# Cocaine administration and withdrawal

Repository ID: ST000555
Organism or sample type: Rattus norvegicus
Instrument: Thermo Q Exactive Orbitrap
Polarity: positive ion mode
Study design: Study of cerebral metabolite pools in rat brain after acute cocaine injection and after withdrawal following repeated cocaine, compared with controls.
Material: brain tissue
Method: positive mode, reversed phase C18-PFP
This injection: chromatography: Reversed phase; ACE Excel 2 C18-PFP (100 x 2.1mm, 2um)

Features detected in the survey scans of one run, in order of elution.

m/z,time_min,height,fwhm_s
807.0,2.96,7.0e4,4
605.4,2.96,4.8e4,3
749.9,2.96,4.4e4,4
693.6,2.96,4.1e4,4
914.6,2.96,4.0e4,5
902.2,2.96,3.9e4,7
933.5,2.96,3.6e4,6
930.1,2.96,3.6e4,4
822.0,2.96,3.3e4,5
477.8,2.96,3.1e4,3
732.0,2.96,3.1e4,4
644.2,2.96,3.0e4,5
816.5,2.97,1.1e5,3
806.5,2.97,7.4e4,4
844.2,2.97,6.8e4,3
782.9,2.97,6.2e4,4
543.1,2.97,5.5e4,2
838.0,2.97,4.3e4,4
607.5,2.97,3.7e4,5
896.1,2.97,3.1e4,3
898.6,2.97,3.1e4,3
511.0,2.98,1.5e5,3
816.9,2.98,1.1e5,3
601.1,2.98,9.7e4,4
651.7,2.98,9.2e4,4
886.4,2.98,8.0e4,2
843.2,2.98,7.8e4,4
745.4,2.98,6.4e4,8
602.1,2.98,6.2e4,7
262.1,2.98,4.8e4,2
977.2,2.98,4.4e4,3
791.0,2.98,3.9e4,4
850.7,2.98,1.4e5,3
633.0,2.98,9.2e4,3
722.9,2.98,6.2e4,2
579.8,2.98,6.1e4,2
564.7,2.98,6.0e4,2
816.1,2.98,5.8e4,6
653.8,2.98,5.4e4,3
468.9,2.98,4.2e4,4
858.8,2.98,3.4e4,4
352.3,2.99,1.2e5,2
632.6,2.99,1.0e5,3
682.1,2.99,1.0e5,2
722.0,2.99,7.7e4,2
254.1,2.99,7.0e4,3
688.9,2.99,6.6e4,7
601.8,2.99,6.0e4,4
716.3,2.99,5.1e4,5
695.7,2.99,4.5e4,6
685.3,2.99,3.8e4,5
696.4,2.99,3.2e4,3
684.4,3.00,5.0e4,5
747.5,3.00,4.3e4,4
620.4,3.00,4.3e4,4
688.5,3.00,4.3e4,5
717.7,3.00,4.2e4,4
725.2,3.00,4.1e4,2
634.9,3.00,3.8e4,3
861.1,3.00,3.7e4,3
936.3,3.00,3.5e4,3
981.0,3.00,3.1e4,3
709.6,3.00,8.0e4,4
696.0,3.00,5.6e4,3
781.9,3.00,5.6e4,2
559.2,3.00,4.9e4,3
758.3,3.00,3.9e4,4
805.7,3.00,3.9e4,3
597.6,3.01,7.1e4,4
841.6,3.01,6.5e4,3
611.0,3.01,5.9e4,2
624.9,3.01,5.6e4,6
795.9,3.01,5.3e4,3
598.6,3.01,4.8e4,4
927.6,3.01,4.3e4,6
827.8,3.01,3.7e4,3
656.2,3.01,3.5e4,5
248.2,3.01,3.3e4,3
804.8,3.01,3.2e4,4
711.2,3.01,9.7e4,2
611.9,3.01,8.8e4,3
813.3,3.01,7.9e4,4
569.1,3.01,7.7e4,2
814.8,3.01,7.1e4,5
825.9,3.01,6.3e4,4
711.7,3.01,5.8e4,4
785.7,3.01,5.6e4,4
692.6,3.01,5.5e4,7
674.5,3.01,5.4e4,3
840.5,3.01,5.0e4,2
609.8,3.01,4.7e4,4
280.2,3.01,4.7e4,2
947.6,3.01,4.7e4,2
643.6,3.01,4.5e4,6
731.6,3.01,4.4e4,5
627.8,3.01,4.3e4,8
647.3,3.01,4.2e4,3
701.5,3.01,3.8e4,6
961.1,3.01,3.3e4,5
654.5,3.01,3.2e4,2
346.2,3.02,1.1e5,2
216.2,3.02,1.0e5,2
211.2,3.02,8.7e4,4
948.4,3.02,6.4e4,2
808.6,3.02,5.6e4,8
784.7,3.02,5.5e4,5
973.6,3.02,5.4e4,3
693.1,3.02,5.2e4,3
701.1,3.02,4.9e4,4
605.1,3.02,4.8e4,5
606.9,3.02,4.6e4,3
225.2,3.02,4.4e4,4
274.2,3.02,4.3e4,2
984.4,3.02,4.3e4,5
347.3,3.02,4.3e4,2
194.2,3.02,4.1e4,6
273.2,3.02,3.7e4,4
349.2,3.02,3.5e4,2
628.7,3.02,3.2e4,3
781.0,3.03,5.6e4,7
762.5,3.03,5.3e4,4
127.2,3.03,5.2e4,77
751.6,3.03,3.4e4,9
646.8,3.03,3.3e4,5
608.2,3.03,3.1e4,3
686.1,3.03,3.1e4,4
704.3,3.03,5.3e4,3
358.2,3.03,5.0e4,3
807.1,3.03,4.6e4,6
803.0,3.03,3.4e4,3
793.5,3.04,1.4e5,6
673.6,3.04,1.3e5,4
756.4,3.04,7.5e4,4
769.5,3.04,7.1e4,6
783.8,3.04,6.2e4,4
778.9,3.04,5.1e4,6
974.8,3.04,5.0e4,5
104.2,3.04,4.6e4,106
642.6,3.04,3.8e4,7
89.2,3.04,3.8e4,7
801.2,3.04,3.3e4,3
759.1,3.04,3.2e4,4
831.2,3.04,3.0e4,2
897.3,3.05,1.1e5,3
616.6,3.05,1.0e5,4
589.7,3.05,7.1e4,3
962.7,3.05,6.7e4,1
707.6,3.05,6.3e4,4
829.1,3.05,5.4e4,1
780.2,3.05,5.1e4,8
868.7,3.05,4.5e4,9
931.0,3.05,4.0e4,5
943.6,3.05,3.9e4,6
576.4,3.05,3.7e4,2
831.7,3.05,3.5e4,3
790.6,3.05,3.2e4,4
548.5,3.06,1.5e5,2
765.7,3.06,9.0e4,4
854.5,3.06,7.9e4,4
972.3,3.06,7.7e4,2
760.3,3.06,6.4e4,4
713.6,3.06,6.1e4,2
964.7,3.06,6.0e4,2
943.3,3.06,5.6e4,4
714.5,3.06,5.1e4,4
718.2,3.06,5.0e4,4
983.8,3.06,4.3e4,6
950.1,3.06,3.7e4,6
875.6,3.06,3.2e4,8
695.4,3.06,3.2e4,4
855.3,3.06,1.2e5,2
958.3,3.06,1.1e5,2
772.5,3.06,8.4e4,3
778.1,3.06,5.9e4,5
575.2,3.06,5.6e4,4
332.3,3.06,4.7e4,2
787.6,3.06,4.6e4,4
999.6,3.06,4.6e4,7
550.4,3.06,4.3e4,2
838.6,3.06,4.1e4,3
566.3,3.06,3.7e4,3
776.6,3.07,1.1e5,2
724.7,3.07,8.8e4,2
708.1,3.07,8.1e4,6
867.8,3.07,5.5e4,2
779.4,3.07,5.1e4,3
740.6,3.07,4.4e4,3
781.9,3.07,4.3e4,8
591.7,3.08,1.4e5,3
788.6,3.08,8.2e4,4
732.1,3.08,7.9e4,3
730.8,3.08,6.3e4,2
749.7,3.08,6.1e4,3
957.7,3.08,5.2e4,5
821.2,3.08,4.7e4,5
737.7,3.08,4.5e4,4
481.3,3.08,4.2e4,3
882.2,3.08,4.0e4,5
982.6,3.08,3.6e4,3
275.2,3.08,3.5e4,6
834.3,3.08,3.3e4,3
741.9,3.08,1.5e5,3
279.3,3.08,1.4e5,2
578.6,3.08,1.3e5,2
931.6,3.08,6.5e4,3
616.2,3.08,5.2e4,5
172.2,3.08,4.6e4,8
797.3,3.08,4.4e4,3
738.3,3.08,3.2e4,5
795.1,3.09,1.3e5,4
750.4,3.09,7.4e4,4
749.2,3.09,5.8e4,6
777.1,3.09,5.4e4,2
907.4,3.09,3.3e4,4
702.3,3.10,1.0e5,3
766.4,3.10,9.1e4,2
585.5,3.10,6.5e4,3
674.9,3.10,6.3e4,2
818.8,3.10,6.2e4,3
636.5,3.10,4.4e4,9
791.6,3.10,3.2e4,7
846.0,3.10,3.0e4,7
877.5,3.10,9.4e4,2
764.6,3.10,7.1e4,3
698.2,3.10,4.6e4,4
846.8,3.10,4.0e4,2
677.2,3.10,3.8e4,4
536.1,3.10,3.4e4,3
848.5,3.10,3.4e4,5
627.4,3.10,3.2e4,3
774.3,3.11,1.1e5,2
711.5,3.11,9.5e4,2
767.2,3.11,9.2e4,2
817.2,3.11,8.5e4,4
852.3,3.11,6.8e4,2
776.2,3.11,6.0e4,3
948.2,3.11,5.0e4,4
867.4,3.11,3.7e4,5
669.9,3.11,3.6e4,8
923.6,3.11,3.5e4,4
554.0,3.11,3.4e4,8
256.2,3.11,3.1e4,6
651.9,3.12,1.4e5,2
171.0,3.12,8.2e4,3
156.1,3.12,6.3e4,2
173.1,3.12,5.9e4,11
810.4,3.12,5.9e4,5
841.8,3.12,4.8e4,2
942.0,3.12,4.6e4,2
881.1,3.12,4.1e4,3
284.1,3.12,3.2e4,3
876.6,3.12,3.2e4,5
144.3,3.12,3.1e4,9
786.3,3.12,1.3e5,2
658.4,3.12,1.2e5,2
785.5,3.12,1.1e5,2
455.0,3.12,1.1e5,2
629.1,3.12,1.1e5,2
828.8,3.12,1.0e5,4
827.1,3.12,9.9e4,2
823.4,3.12,9.1e4,3
649.6,3.12,8.9e4,2
138.2,3.12,8.6e4,2
817.8,3.12,6.7e4,4
638.7,3.12,5.6e4,4
608.1,3.12,5.5e4,2
348.2,3.12,5.4e4,2
283.5,3.12,5.3e4,2
700.4,3.12,4.6e4,3
672.3,3.12,4.5e4,2
706.6,3.12,4.4e4,2
301.2,3.12,4.0e4,4
703.4,3.12,4.0e4,2
765.5,3.12,3.8e4,5
507.6,3.12,3.6e4,4
277.1,3.12,3.6e4,2
325.2,3.12,3.2e4,2
968.8,3.13,8.4e4,2
798.6,3.13,6.2e4,4
820.4,3.13,6.1e4,2
793.2,3.13,6.0e4,2
660.2,3.13,5.8e4,2
734.3,3.13,5.2e4,2
155.1,3.13,5.0e4,8
962.5,3.13,5.0e4,3
860.9,3.13,4.9e4,2
906.7,3.13,4.4e4,2
849.5,3.13,4.3e4,4
809.6,3.13,3.9e4,3
954.0,3.13,3.7e4,2
973.8,3.13,3.5e4,4
921.4,3.13,3.5e4,3
866.0,3.13,3.4e4,5
614.5,3.13,3.2e4,1
975.9,3.14,8.2e4,2
182.1,3.14,7.4e4,4
771.8,3.14,5.2e4,6
570.3,3.14,4.4e4,6
346.2,3.14,4.2e4,2
304.2,3.14,4.1e4,3
571.1,3.14,3.9e4,2
506.3,3.14,3.8e4,4
832.2,3.14,3.2e4,4
993.2,3.14,1.3e5,2
763.6,3.14,1.0e5,5
908.5,3.14,8.6e4,3
648.7,3.14,7.6e4,4
795.6,3.14,6.2e4,2
993.6,3.14,5.9e4,4
767.5,3.14,5.7e4,3
925.9,3.14,4.9e4,2
850.6,3.14,4.7e4,3
664.2,3.14,4.6e4,5
782.6,3.14,4.0e4,5
835.2,3.14,3.9e4,3
588.1,3.14,3.6e4,2
968.2,3.14,3.6e4,4
961.6,3.14,3.4e4,2
773.6,3.15,9.4e4,2
707.9,3.15,7.9e4,2
926.2,3.15,6.7e4,3
761.9,3.15,6.4e4,3
565.3,3.15,4.2e4,4
844.3,3.15,3.6e4,2
797.8,3.15,3.4e4,6
943.4,3.15,3.3e4,3
713.8,3.15,3.2e4,2
293.2,3.16,9.3e4,2
959.0,3.16,6.4e4,4
926.6,3.16,6.1e4,2
830.1,3.16,5.9e4,5
759.9,3.16,5.9e4,4
900.6,3.16,4.6e4,4
737.0,3.16,4.4e4,7
294.2,3.16,4.2e4,2
249.3,3.16,7.9e4,4
748.6,3.16,7.0e4,3
605.8,3.16,6.2e4,3
216.2,3.16,5.2e4,3
597.9,3.16,4.6e4,4
733.6,3.16,4.4e4,6
594.4,3.16,4.4e4,2
582.7,3.16,4.3e4,2
679.9,3.16,3.8e4,5
841.3,3.16,3.7e4,5
562.1,3.16,3.5e4,3
755.3,3.16,3.4e4,3
728.6,3.17,4.6e4,4
561.6,3.17,4.2e4,2
971.8,3.17,3.5e4,3
845.2,3.17,3.5e4,12
904.2,3.17,3.2e4,3
769.2,3.17,6.7e4,3
971.4,3.17,3.5e4,5
736.4,3.18,7.6e4,3
688.7,3.18,4.9e4,6
584.3,3.18,4.1e4,2
359.3,3.18,3.9e4,3
525.5,3.18,3.7e4,2
725.5,3.18,3.6e4,6
754.9,3.18,3.5e4,8
228.1,3.18,3.3e4,16
876.3,3.18,3.2e4,2
319.3,3.19,9.7e4,2
263.3,3.19,9.3e4,2
95.6,3.19,7.2e4,7
967.3,3.19,3.8e4,4
802.2,3.19,3.6e4,1
688.1,3.19,3.6e4,3
712.1,3.19,3.2e4,3
839.4,3.20,7.3e4,2
723.3,3.20,5.5e4,7
232.1,3.20,4.7e4,3
804.8,3.20,3.8e4,3
726.4,3.20,3.6e4,8
906.0,3.20,3.1e4,2
815.6,3.20,1.3e5,2
174.1,3.20,9.8e4,2
915.1,3.20,8.4e4,2
587.9,3.20,5.1e4,3
361.2,3.20,4.3e4,2
917.5,3.20,4.0e4,3
362.2,3.20,3.5e4,3
881.3,3.20,3.1e4,5
791.8,3.21,9.9e4,2
583.1,3.21,6.1e4,3
947.4,3.21,5.5e4,2
907.6,3.21,4.6e4,5
725.0,3.21,4.0e4,4
708.4,3.21,3.8e4,5
698.2,3.22,1.1e5,3
723.6,3.22,7.1e4,2
612.0,3.22,5.1e4,3
712.8,3.22,4.4e4,2
874.2,3.22,3.9e4,7
937.1,3.22,3.2e4,3
516.1,3.22,3.2e4,2
740.8,3.22,3.1e4,4
664.7,3.22,3.0e4,2
834.5,3.22,3.0e4,3
